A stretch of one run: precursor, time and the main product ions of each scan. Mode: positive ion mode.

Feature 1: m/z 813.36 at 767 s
mz,RelativeIntensity
95.18,5
97.20,1
109.21,3
123.24,2
173.54,1
191.19,3
221.45,1
239.47,8
240.48,2
257.50,3
258.51,1
313.58,100
314.59,30
331.61,2
465.71,6
466.72,2
539.82,16
540.83,8
552.05,45
553.06,31

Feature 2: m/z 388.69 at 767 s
mz,RelativeIntensity
81.15,24
95.18,39
109.21,22
121.22,12
123.24,14
135.25,13
243.45,13
261.48,23
279.51,23
289.50,55
293.54,52
307.53,100
308.54,17
339.59,73
340.59,15
357.62,19

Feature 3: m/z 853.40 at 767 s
mz,RelativeIntensity
95.18,7
109.21,6
135.25,5
153.28,8
169.33,4
173.54,16
173.55,5
183.32,7
251.49,6
261.48,4
264.18,2
279.51,22
280.51,6
313.58,66
314.59,18
353.62,33
354.62,12
433.35,2
465.71,2
526.46,2
539.82,8
540.83,3
580.86,2
592.08,97
593.09,100
593.14,3
713.06,2
819.33,3

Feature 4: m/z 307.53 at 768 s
mz,RelativeIntensity
67.12,25
71.16,23
81.15,45
93.16,20
95.18,46
107.19,25
109.21,31
121.22,24
123.24,20
149.24,21
177.30,25
247.45,29
275.47,95
289.50,29
307.53,100
307.57,19

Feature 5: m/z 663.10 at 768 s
mz,RelativeIntensity
83.17,3
95.18,3
97.20,3
107.19,7
125.22,7
135.21,5
142.26,4
152.26,3
153.24,6
170.29,65
171.29,5
173.55,4
189.30,4
244.40,19
313.58,52
314.59,10
482.86,100
482.90,2
483.87,32
495.76,3
500.89,2
551.87,2
607.99,4
662.99,2
663.04,1

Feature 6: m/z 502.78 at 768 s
mz,RelativeIntensity
81.15,3
95.18,5
107.19,2
109.21,3
111.19,2
121.22,3
123.24,3
133.23,2
135.25,2
137.27,2
167.24,2
173.54,6
334.46,3
346.47,4
366.52,4
375.66,2
378.53,5
403.69,2
407.72,1
435.74,2
452.69,3
461.76,6
467.80,3
470.72,17
471.73,5
485.77,1
502.78,100
502.81,4

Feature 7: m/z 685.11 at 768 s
mz,RelativeIntensity
81.15,1
83.17,1
85.11,1
89.01,1
95.18,1
101.85,1
109.21,2
141.03,1
143.95,1
146.83,1
146.84,1
146.85,1
146.86,1
146.87,1
147.23,1
210.32,6
313.58,2
341.61,1
371.35,1
428.61,5
441.42,1
484.57,1
497.80,13
498.81,5
685.01,2
685.11,100
685.18,1

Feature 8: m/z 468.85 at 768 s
mz,RelativeIntensity
87.13,1
89.15,63
90.15,2
130.22,6
133.22,49
134.22,3
151.25,1
177.29,16
178.29,1
195.32,5
239.39,4
283.46,100
284.46,11
451.81,3
468.85,5

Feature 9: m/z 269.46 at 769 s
mz,RelativeIntensity
57.13,5
69.14,7
77.08,2
81.15,7
93.16,6
95.18,25
97.20,6
101.03,2
107.19,7
121.22,4
125.97,2
126.17,2
133.23,5
157.17,2
157.91,2
173.13,2
173.55,8
175.29,12
213.34,5
219.43,6
228.46,5
240.88,2
269.42,12
269.46,100

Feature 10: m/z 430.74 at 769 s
mz,RelativeIntensity
81.15,9
83.17,8
95.18,13
109.21,10
123.20,12
173.25,8
289.50,30
303.53,16
307.53,8
321.56,23
331.56,100
332.56,14
349.58,11
363.61,70
364.62,13
381.64,21
395.67,10
399.67,11
413.70,4
430.69,4
430.75,42

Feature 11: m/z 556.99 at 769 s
mz,RelativeIntensity
87.13,4
89.15,100
90.15,18
130.22,10
133.22,87
134.22,24
173.54,7
177.29,24
178.29,9
221.36,4
283.46,4
284.46,4
327.53,4
371.60,59
372.60,82
373.60,21
393.90,1
413.72,2
416.79,1
509.85,2
540.96,8
541.96,2

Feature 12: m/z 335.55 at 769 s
mz,RelativeIntensity
67.97,2
81.15,5
85.15,7
89.15,10
95.18,9
100.97,2
109.21,7
123.24,5
151.25,11
173.54,10
205.33,15
219.36,100
220.36,10
303.50,18
303.53,12
335.55,12
335.59,22
335.65,9

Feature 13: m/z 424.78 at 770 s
mz,RelativeIntensity
89.15,47
90.15,1
130.22,4
133.22,40
134.22,2
151.25,4
173.54,1
177.29,6
195.32,4
239.39,100
240.39,8
327.40,1
365.56,3
407.74,3

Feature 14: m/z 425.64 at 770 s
mz,RelativeIntensity
89.15,81
90.15,18
133.22,56
134.22,20
151.25,5
173.54,4
173.55,3
177.29,10
178.29,3
195.32,5
239.39,97
240.39,78
281.41,4
328.41,2
365.56,21
366.56,4
375.66,2
393.69,1
408.74,7
425.64,100
425.71,2
425.79,2
425.91,1

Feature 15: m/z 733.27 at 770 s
mz,RelativeIntensity
85.19,11
87.13,10
89.15,100
90.15,4
95.18,6
101.94,4
105.17,4
117.21,9
130.22,5
133.22,73
134.22,4
146.84,4
146.85,4
173.54,8
177.29,23
221.36,4
257.50,9
301.57,7
397.64,5
459.74,4
547.88,30
548.88,7
716.24,19
717.24,12
733.18,4
733.19,4
733.28,55
733.34,4

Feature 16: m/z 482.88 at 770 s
mz,RelativeIntensity
71.16,8
85.19,7
89.15,75
90.15,3
95.18,4
103.14,1
109.21,5
121.22,3
130.22,6
133.22,53
134.22,4
173.55,7
177.29,18
195.32,5
239.39,4
283.46,100
284.46,15
465.76,2
465.84,23
466.84,9
482.74,4
482.80,3
482.88,10

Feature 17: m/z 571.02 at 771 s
mz,RelativeIntensity
85.19,4
87.13,8
89.15,100
95.18,5
109.17,4
109.21,6
123.20,4
133.22,79
134.22,5
173.54,16
177.29,26
221.36,5
283.46,4
327.53,4
371.60,81
372.60,20
503.84,2
553.91,2
553.98,10
554.99,8
570.88,9
570.91,6
571.02,24

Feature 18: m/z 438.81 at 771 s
mz,RelativeIntensity
69.14,3
71.16,10
81.15,3
85.19,6
87.13,5
89.15,59
95.18,4
103.14,2
107.19,3
109.21,6
121.22,3
133.22,45
151.25,5
177.29,8
195.32,6
239.39,100
240.39,8
375.66,2
389.66,2
421.72,1
421.77,26
422.77,6
438.73,10
438.81,3

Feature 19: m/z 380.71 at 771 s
mz,RelativeIntensity
71.16,2
85.19,1
89.15,48
90.15,2
107.18,4
117.17,2
130.22,4
133.22,30
134.22,1
151.25,5
173.55,2
177.29,5
195.32,100
196.32,6
363.67,2
380.63,3

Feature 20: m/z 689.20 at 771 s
mz,RelativeIntensity
85.19,10
87.13,10
89.15,100
90.15,3
117.21,10
123.97,1
130.21,5
131.20,5
133.22,73
134.22,4
173.54,11
177.29,28
221.36,7
257.50,10
265.43,3
295.70,1
301.57,5
309.50,3
415.66,3
459.74,2
462.07,1
487.77,1
503.80,26
504.81,6
672.16,27
673.16,14
689.20,51
689.27,2

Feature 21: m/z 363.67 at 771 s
mz,RelativeIntensity
69.14,4
71.16,7
81.15,4
89.15,100
95.18,6
107.18,6
109.21,6
130.22,4
133.22,49
146.84,1
146.85,2
146.86,1
146.86,1
151.25,19
177.29,8
195.32,93
196.32,7
312.82,1
331.56,6
345.62,3
363.44,3
363.61,36
363.65,3

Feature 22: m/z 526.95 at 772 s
mz,RelativeIntensity
71.16,7
85.19,4
87.13,4
89.15,83
95.18,4
109.21,7
130.22,9
133.22,85
134.22,6
173.54,12
177.29,24
221.36,5
239.39,5
283.45,6
327.53,100
328.53,25
459.73,2
459.80,2
485.77,2
491.86,2
509.79,2
509.91,17
510.91,11
526.80,4
526.84,10
526.95,21

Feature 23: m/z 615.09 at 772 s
mz,RelativeIntensity
81.15,4
85.19,6
87.13,8
89.15,100
95.18,5
103.14,3
109.21,5
130.22,4
133.22,88
134.22,5
159.10,2
173.54,9
173.55,9
177.29,31
189.31,4
221.36,6
283.46,5
327.53,4
330.95,2
415.67,78
416.67,17
458.66,2
524.57,2
598.05,15
599.06,8
614.94,7
614.99,6
615.09,47

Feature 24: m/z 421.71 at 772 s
mz,RelativeIntensity
69.14,4
71.16,4
81.15,4
89.15,5
95.18,6
109.21,8
121.22,4
133.22,4
133.23,4
146.85,2
163.24,3
195.32,3
239.39,3
248.45,7
277.49,3
333.61,4
371.66,3
381.64,3
389.65,7
390.66,2
403.68,4
404.69,2
421.67,14
421.71,100
421.74,3

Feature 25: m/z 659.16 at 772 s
mz,RelativeIntensity
81.15,3
85.19,4
87.13,11
89.15,100
90.15,5
95.18,5
98.87,3
123.24,4
128.10,3
130.22,9
131.20,3
133.22,92
173.54,12
173.55,6
175.27,5
177.29,29
221.36,8
262.81,3
283.46,5
415.67,4
459.74,88
460.74,17
623.98,5
627.99,3
642.12,9
643.13,5
659.03,6
659.16,58

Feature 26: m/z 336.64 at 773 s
mz,RelativeIntensity
59.11,5
71.16,8
73.10,6
81.15,3
85.19,6
89.15,65
95.18,5
107.18,4
117.17,24
133.22,11
151.25,100
152.25,4
173.54,5
179.27,7
221.37,18
305.51,8
305.55,4
336.66,1

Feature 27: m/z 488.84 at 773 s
mz,RelativeIntensity
81.15,48
83.17,40
95.18,73
97.20,34
109.21,66
111.19,38
121.22,51
123.24,47
125.22,47
135.25,39
167.20,38
173.30,38
187.33,44
189.30,32
199.26,54
205.36,46
237.42,40
371.66,44
389.65,40
389.69,43
393.69,45
403.72,30
407.68,37
421.75,100
422.75,26
439.74,73
453.81,31
488.85,29

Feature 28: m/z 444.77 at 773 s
mz,RelativeIntensity
81.11,11
81.15,17
107.19,18
109.21,69
123.17,5
123.24,25
127.24,31
133.23,38
151.26,64
155.22,51
173.54,15
179.28,20
183.32,58
201.35,100
211.34,51
219.38,18
319.58,14
347.60,15
379.66,7
397.65,16
397.69,8
411.66,6
411.72,6

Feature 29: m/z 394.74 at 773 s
mz,RelativeIntensity
69.14,8
71.16,24
81.15,8
83.17,9
85.19,14
87.13,46
89.15,60
95.18,9
97.20,7
103.14,3
109.21,10
121.22,8
123.24,7
133.22,35
173.54,8
177.29,9
195.32,100
377.70,43
378.70,8
394.66,30
394.69,5

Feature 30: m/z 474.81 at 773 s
mz,RelativeIntensity
81.15,21
83.17,19
95.18,36
97.20,19
109.21,36
121.22,27
123.24,23
133.23,19
135.25,23
153.24,20
167.27,25
181.30,21
227.35,31
241.38,24
255.41,24
269.44,32
375.66,42
393.65,55
394.66,15
407.72,24
425.71,44
426.72,17
457.75,15
474.72,15
474.76,30
474.82,100

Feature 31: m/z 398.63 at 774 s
mz,RelativeIntensity
81.15,7
87.13,9
95.18,17
109.21,18
119.20,7
121.22,11
133.23,8
135.25,10
149.17,7
163.31,10
190.24,2
191.37,16
208.27,10
256.35,7
322.54,7
354.59,33
355.60,7
380.60,19
398.63,100

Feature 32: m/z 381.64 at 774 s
mz,RelativeIntensity
89.15,66
90.15,16
95.18,5
107.18,4
109.21,5
133.22,35
134.22,13
135.25,3
137.23,6
151.25,5
173.54,7
177.29,5
195.32,100
196.32,63
221.37,5
364.68,6
381.64,58
381.71,2

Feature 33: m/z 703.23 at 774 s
mz,RelativeIntensity
81.15,6
84.35,4
85.19,4
87.13,10
89.15,100
100.38,4
101.97,4
109.17,4
119.20,4
130.22,5
131.20,5
133.22,90
134.22,4
146.84,4
146.85,7
146.86,4
173.54,5
177.29,25
214.78,4
221.36,7
283.46,4
448.91,4
503.81,52
504.81,17
686.12,4
686.19,8
703.10,4
703.24,47

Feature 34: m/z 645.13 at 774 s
mz,RelativeIntensity
85.19,11
87.13,9
89.15,100
90.15,5
97.20,4
114.02,1
117.21,8
130.22,9
131.20,4
133.22,78
134.22,6
173.54,8
177.29,30
221.36,7
257.50,10
283.46,3
301.57,11
415.67,4
433.24,1
459.74,40
460.74,9
584.02,2
613.92,1
628.09,42
629.10,15
644.97,2
645.03,4
645.13,70

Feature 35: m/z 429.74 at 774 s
mz,RelativeIntensity
81.15,6
95.18,6
109.21,7
121.22,4
123.24,4
127.20,3
135.25,3
137.20,7
151.26,3
155.22,6
173.25,7
173.54,6
319.58,4
337.66,2
347.60,8
349.66,3
363.65,2
379.66,2
381.64,5
395.71,2
398.63,11
399.67,5
429.65,2
429.69,8
429.75,100

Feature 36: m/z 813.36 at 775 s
mz,RelativeIntensity
95.18,5
97.20,3
109.21,4
110.21,2
123.24,3
137.27,3
146.85,3
146.86,2
173.54,3
173.55,2
191.19,3
239.47,8
240.48,3
257.50,3
258.51,2
313.58,100
314.59,69
315.45,2
315.59,10
465.71,4
466.72,5
539.82,10
540.83,17
541.83,7
552.05,25
553.05,53
554.06,17
616.00,2

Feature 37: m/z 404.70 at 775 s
mz,RelativeIntensity
83.17,14
97.20,24
107.19,14
111.19,11
121.22,14
125.22,40
135.25,21
139.25,19
153.24,13
153.28,20
189.30,34
203.33,100
217.36,42
231.39,47
245.42,23
373.63,41
387.66,11

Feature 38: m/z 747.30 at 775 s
mz,RelativeIntensity
85.19,6
87.13,16
89.15,100
91.69,4
116.11,4
117.21,4
117.86,4
127.49,4
131.20,7
133.22,75
134.22,6
161.85,4
173.54,24
173.55,20
177.29,28
230.99,4
527.16,4
547.88,49
547.91,5
548.88,22
592.89,4
685.62,4
710.06,4
712.08,5
730.26,7
731.27,8
747.13,6
747.31,63

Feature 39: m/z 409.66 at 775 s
mz,RelativeIntensity
81.15,3
83.17,2
89.15,3
93.16,2
95.18,3
107.19,2
109.21,3
121.22,2
133.22,2
133.23,2
195.32,4
209.36,2
210.39,12
227.44,3
345.58,2
359.61,2
359.65,1
409.66,100
409.70,12
409.78,1

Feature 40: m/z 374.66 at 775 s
mz,RelativeIntensity
81.15,7
85.11,1
95.18,8
109.21,5
111.15,10
121.22,5
135.25,5
237.46,15
247.45,6
265.48,18
275.47,11
293.50,36
294.51,6
311.53,100
312.53,18
325.56,27
326.56,5

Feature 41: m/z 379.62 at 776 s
mz,RelativeIntensity
71.16,3
81.15,2
89.15,47
95.18,2
107.18,3
109.21,3
133.22,27
151.25,5
173.54,4
177.29,7
195.32,100
333.61,3
338.55,2
347.60,2
361.63,5
363.67,5
379.62,60
379.66,8
379.70,1

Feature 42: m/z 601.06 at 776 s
mz,RelativeIntensity
85.19,13
87.13,7
89.15,100
90.15,4
97.20,3
117.21,7
130.21,10
133.22,78
134.22,6
173.54,5
177.29,27
221.36,7
257.50,11
258.51,4
283.46,4
301.57,10
415.67,31
416.67,7
495.88,1
539.95,1
584.02,44
585.03,21
601.06,49

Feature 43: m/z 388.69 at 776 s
mz,RelativeIntensity
67.12,23
81.15,38
95.18,53
109.21,35
121.22,18
123.24,23
243.45,18
261.48,45
263.50,19
279.51,28
289.50,58
293.54,100
294.54,22
307.53,83
325.56,57
339.59,74

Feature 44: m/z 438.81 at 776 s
mz,RelativeIntensity
69.14,2
71.16,11
81.15,2
85.19,7
87.13,3
89.15,65
95.18,4
103.14,2
109.21,3
133.22,49
134.22,2
151.25,5
163.24,3
177.29,10
195.32,5
239.39,100
240.39,7
375.66,2
389.69,2
421.69,1
421.77,36
421.80,1
422.77,7
438.67,1
438.73,3
438.81,2

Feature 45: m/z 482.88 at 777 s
mz,RelativeIntensity
71.16,16
85.19,11
89.15,100
90.15,15
95.18,16
107.19,12
109.21,15
121.22,14
130.22,13
133.22,77
134.22,15
173.54,18
177.29,21
283.46,85
284.46,79
285.46,10
417.68,7
417.72,11
435.74,10
443.68,6
443.71,6
466.76,6
466.84,37
467.82,9
467.85,6

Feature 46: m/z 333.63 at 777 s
mz,RelativeIntensity
69.14,8
69.99,2
71.16,96
81.92,2
85.19,57
87.13,14
89.15,100
95.18,7
107.19,6
109.21,7
133.22,24
151.25,74
160.96,3
165.22,18
166.05,3
173.55,14
273.49,7
301.51,27
333.57,12
333.61,6
333.67,5

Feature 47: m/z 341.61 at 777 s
mz,RelativeIntensity
69.14,6
81.15,7
83.17,6
95.18,7
97.20,4
109.21,6
121.22,5
133.23,5
135.25,5
149.28,5
179.32,5
245.47,7
263.50,25
291.52,100
292.53,17
341.60,23
341.74,6

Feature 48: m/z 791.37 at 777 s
mz,RelativeIntensity
87.13,10
89.15,73
109.21,3
130.22,7
131.20,11
133.22,100
134.22,5
173.54,39
173.55,6
175.27,5
177.29,38
178.29,3
210.91,3
221.36,11
265.43,4
327.53,7
344.41,3
397.64,3
508.47,4
547.87,7
551.33,4
591.94,75
592.95,25
634.61,4
760.05,4
774.33,5
791.24,4
791.37,74

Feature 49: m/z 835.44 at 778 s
mz,RelativeIntensity
89.15,61
95.18,6
109.21,7
125.88,4
127.11,4
129.05,4
130.96,4
133.22,75
135.25,8
153.28,9
169.33,7
173.54,18
173.55,45
177.29,16
183.32,7
251.49,6
279.51,15
313.58,52
353.62,27
369.55,7
477.58,6
537.84,6
592.08,100
592.44,6
611.02,7
636.01,40
637.02,26
835.44,33

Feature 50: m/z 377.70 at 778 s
mz,RelativeIntensity
69.14,9
71.16,30
85.19,21
89.15,74
95.18,10
107.19,9
109.21,8
121.22,10
133.22,38
146.84,4
146.85,4
149.17,3
151.25,9
177.29,8
195.32,60
345.59,10
359.61,11
377.58,8
377.64,100
377.68,6
377.70,15

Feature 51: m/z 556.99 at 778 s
mz,RelativeIntensity
73.14,4
85.19,14
87.13,4
89.15,100
117.21,6
130.22,10
133.22,79
134.22,4
173.54,10
177.29,26
221.36,5
257.50,13
283.46,5
301.57,7
371.60,29
372.60,7
451.81,1
495.88,1
539.91,1
539.95,47
540.96,29
556.88,2
556.99,38

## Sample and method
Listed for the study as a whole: Synechococcus, environmental samples
Acquired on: Orbitrap ID-X
Extract: PPL solid-phase extraction
Method: Orbitrap ID-X, positive mode, MS2
Project: DOM Interlab-LCMS 2021 - lab13
